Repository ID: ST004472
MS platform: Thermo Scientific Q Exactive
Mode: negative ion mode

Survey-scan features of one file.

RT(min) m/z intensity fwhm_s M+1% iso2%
9.90 85.999 9.2e4 141 - -
9.90 240.964 6.7e4 18 - -
9.90 123.989 6.0e4 23 - -
9.90 332.981 4.5e4 13 - -
9.90 155.947 4.3e4 30 - -
9.90 168.030 3.8e4 20 - -
9.92 192.958 1.9e5 109 - -
9.92 196.025 1.5e5 21 - -
9.92 256.995 1.5e5 16 - -
9.92 232.979 1.5e5 25 - -
9.92 374.992 1.4e5 18 - -
9.92 217.104 1.2e5 28 - -
9.92 158.939 1.1e5 20 - -
9.92 216.900 1.1e5 16 - -
9.92 124.984 9.4e4 17 - -
9.92 223.020 6.2e4 23 - -
9.92 125.035 3.9e4 17 - -
9.94 283.028 7.5e4 20 - -
9.94 194.955 7.3e4 31 - -
9.94 190.050 6.3e4 21 - -
9.94 166.014 6.1e4 24 - -
9.94 180.037 5.1e4 42 - -
9.94 183.069 4.4e4 27 - -
9.94 74.023 4.3e4 30 - -
9.94 124.051 4.2e4 10 - -
9.94 118.975 4.0e4 32 - -
9.97 119.035 1.5e5 58 - -
9.97 123.048 1.4e5 34 - -
9.97 200.023 1.1e5 42 - -
9.97 165.022 8.4e4 11 - -
9.97 202.987 7.5e4 20 - -
9.97 203.029 7.0e4 28 - -
9.97 118.969 6.6e4 91 - -
9.97 446.065 6.3e4 11 - -
9.97 250.981 5.3e4 17 - -
9.97 229.009 4.1e4 25 - -
9.97 147.066 3.9e4 23 - -
9.99 430.087 4.5e4 25 - -
10.01 116.035 3.1e5 22 - -
10.01 273.099 8.0e4 20 - -
